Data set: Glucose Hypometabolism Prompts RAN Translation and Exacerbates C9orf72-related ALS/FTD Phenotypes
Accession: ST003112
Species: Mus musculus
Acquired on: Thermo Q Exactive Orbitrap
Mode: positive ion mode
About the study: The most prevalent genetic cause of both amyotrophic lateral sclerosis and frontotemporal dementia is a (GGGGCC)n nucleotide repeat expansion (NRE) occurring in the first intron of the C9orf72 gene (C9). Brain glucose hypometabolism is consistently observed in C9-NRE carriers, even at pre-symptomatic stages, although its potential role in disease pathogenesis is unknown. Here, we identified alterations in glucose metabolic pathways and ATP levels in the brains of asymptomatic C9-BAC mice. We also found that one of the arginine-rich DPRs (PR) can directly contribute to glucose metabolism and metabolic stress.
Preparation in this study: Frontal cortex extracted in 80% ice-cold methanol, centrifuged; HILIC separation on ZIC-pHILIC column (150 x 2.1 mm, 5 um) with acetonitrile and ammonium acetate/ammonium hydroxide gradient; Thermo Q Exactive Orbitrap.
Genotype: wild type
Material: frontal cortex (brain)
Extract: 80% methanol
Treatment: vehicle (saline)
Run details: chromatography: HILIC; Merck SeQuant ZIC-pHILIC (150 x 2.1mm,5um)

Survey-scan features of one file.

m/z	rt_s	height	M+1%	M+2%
308.089	660	1.5e8	11	4
104.070	660	3.8e6	-	-
179.048	660	1.1e6	7	5
615.172	661	2.6e6	25	12
233.058	661	6.1e5	-	-
123.055	662	1.3e6	-	-
519.177	662	7.5e5	20	4
83.060	666	2.9e6	-	-
84.044	668	5.9e6	-	-
330.071	668	4.8e6	10	4
245.112	668	9.8e5	-	-
148.048	668	9.0e5	-	-
346.045	668	7.5e5	13	14
189.086	669	9.8e5	-	-
148.060	670	8.4e8	6	1
130.049	670	9.0e7	0	-
102.055	670	1.2e7	5	-
171.076	670	9.8e6	8	-
131.053	670	4.4e6	2	-
163.132	670	4.3e6	-	-
131.033	670	8.9e5	-	-
295.112	670	5.9e5	10	-
114.066	672	4.2e6	-	-
149.057	672	3.1e6	-	-
148.071	673	9.5e5	-	-
114.066	674	3.6e6	-	-
132.101	674	8.4e5	-	-
489.112	675	3.5e6	18	4
118.086	675	1.2e6	-	-
162.075	677	1.4e7	6	-
144.065	677	1.6e6	7	-
304.113	677	5.9e5	18	-
88.039	680	9.0e5	-	-
768.119	680	6.2e5	33	-
134.044	682	5.3e7	0	1
123.055	683	1.5e6	-	-
114.091	683	1.3e6	-	-
116.034	684	3.4e6	2	-
135.048	684	3.3e6	2	-
88.039	684	3.1e6	3	-
136.061	684	9.6e5	-	-
144.982	684	7.1e5	-	-
74.023	684	6.3e5	-	-
175.071	686	1.5e6	7	-
157.060	686	1.2e6	11	-
233.149	687	4.7e7	11	1
276.118	687	2.6e7	11	1
144.101	687	3.2e6	8	-
83.060	688	2.5e6	-	-
231.097	688	2.4e6	11	-
249.062	689	6.3e5	9	-
156.076	690	5.4e6	8	-
137.070	690	2.4e6	8	-
205.081	690	2.1e6	7	-
171.112	690	1.1e6	-	-
219.133	690	1.0e6	11	-
81.044	692	7.0e5	-	-
275.051	692	5.9e5	-	-
260.196	693	5.4e6	13	1
256.091	693	2.4e6	12	-
212.052	693	1.7e6	7	-
142.026	694	5.5e7	0	1
143.029	694	1.4e6	-	-
234.076	694	1.1e6	9	5
283.044	695	7.3e6	4	2
190.070	695	2.6e6	8	-
424.062	695	1.5e6	7	3
353.112	695	8.7e5	12	-
559.156	695	5.3e5	19	-
277.138	696	1.6e6	11	-
164.008	696	7.6e5	-	-
212.094	698	1.5e7	7	4
220.081	698	1.6e6	9	-
271.102	698	1.1e6	9	-
132.076	699	9.6e6	-	-
118.086	699	1.3e6	-	-
163.132	701	4.8e6	-	-
384.113	701	4.7e6	14	2
158.153	701	8.7e5	-	-
247.128	704	8.5e5	11	-
173.020	704	6.4e5	-	-
104.070	705	2.9e6	-	-
171.112	705	1.8e6	-	-
176.055	706	9.4e6	-	-
560.077	707	1.3e6	17	3
156.076	708	2.4e6	-	-
235.091	708	9.4e5	9	-
223.074	710	1.2e6	7	5
134.044	711	1.1e7	5	1
239.063	711	2.8e6	9	-
220.003	711	8.6e5	-	-
116.034	711	8.4e5	-	-
351.102	711	6.6e5	12	-
198.036	712	5.7e7	7	1
176.055	712	3.0e7	7	1
147.076	712	6.3e6	-	-
158.044	712	5.5e6	6	1
373.084	712	3.4e6	13	3
214.010	712	2.4e6	8	9
88.039	712	8.3e5	-	-
105.042	713	1.6e6	5	-
325.041	716	1.1e6	11	-
242.641	716	9.2e5	22	-
428.035	718	5.9e6	11	3
171.112	718	2.2e6	9	-
233.112	720	5.1e6	9	1
335.072	723	6.9e5	9	-
447.065	724	2.4e6	13	3
608.086	728	1.2e6	22	6
175.143	728	6.9e5	9	-
349.053	730	5.4e6	10	2
137.045	730	1.5e6	6	-
249.053	731	1.4e6	8	5
163.132	733	4.4e6	-	-
204.086	734	8.2e6	9	1
83.060	734	2.5e6	-	-
186.075	734	2.1e6	9	-
138.054	734	9.6e5	8	-
248.052	739	6.4e5	-	-
324.058	740	1.2e6	10	2
144.982	741	1.3e6	5	46
83.060	744	2.1e6	-	-
192.032	749	1.1e6	6	4
147.076	758	1.7e6	-	-
437.132	761	5.2e5	16	4
144.982	762	9.4e5	-	-
103.086	762	7.9e5	5	-
255.096	762	5.2e5	13	-
147.076	763	2.0e6	-	-
427.093	766	5.5e5	16	8
123.055	770	1.7e6	-	-
171.112	775	1.1e6	-	-
118.086	776	1.5e6	-	-
364.063	780	1.1e7	11	2
83.060	780	2.3e6	-	-
152.056	780	8.3e5	6	-
386.045	780	6.8e5	11	-
189.159	782	2.1e7	10	-
147.076	782	2.9e6	-	-
584.086	785	1.2e6	19	6
405.007	785	5.7e5	12	-
261.036	785	5.3e5	6	-
130.049	786	8.9e5	-	-
83.060	796	1.9e6	-	-
277.102	797	1.8e7	11	2
157.169	806	7.2e5	11	-
613.157	810	1.3e6	25	10
191.138	811	8.4e5	9	-
163.132	818	4.8e6	-	-
147.076	819	2.5e6	-	-
156.076	819	7.4e5	7	-
112.086	819	6.2e5	-	-
83.060	821	1.6e6	-	-
171.112	826	8.8e5	-	-
163.132	827	4.9e6	-	-
147.076	830	2.3e6	-	-
238.037	830	8.0e5	9	4
133.097	834	5.9e5	6	-
83.060	836	1.9e6	-	-
171.112	836	1.1e6	-	-
246.180	837	3.3e6	12	1
305.096	840	1.6e7	12	2
327.078	840	5.8e6	12	2
631.168	840	3.5e6	25	6
148.060	840	2.9e6	5	1
343.052	840	7.4e5	12	9
83.060	841	2.0e6	-	-
336.138	841	7.7e5	13	-
355.017	845	2.1e6	8	3
372.044	845	5.9e5	9	-
263.086	846	5.4e5	11	-
161.128	851	1.1e7	8	-
144.101	853	1.4e6	8	-
163.132	857	4.7e6	-	-
147.076	857	1.8e6	-	-
444.030	858	2.0e6	11	3
130.159	858	1.6e6	-	-
338.029	864	8.3e5	7	4
147.076	866	1.9e6	-	-
123.055	866	1.7e6	-	-
83.060	880	1.3e6	-	-
147.112	889	1.2e7	7	1
130.086	889	2.2e6	6	-
171.112	891	1.1e6	-	-
234.076	891	5.7e5	7	5
215.015	892	6.0e5	7	-
83.060	902	1.5e6	-	-
171.112	902	9.9e5	-	-
424.100	902	6.4e5	15	3
464.079	907	1.3e6	16	3
158.153	915	9.1e5	-	-
176.116	917	5.7e5	6	3
175.118	919	3.8e7	7	-
340.018	920	6.2e5	6	-
136.061	920	6.1e5	-	-
132.076	928	1.1e6	-	-
171.149	938	6.7e5	-	-
114.091	942	1.4e6	-	-
147.076	942	9.5e5	-	-
123.055	943	1.7e6	-	-
112.087	975	6.8e5	-	-
105.042	1008	6.9e5	-	-
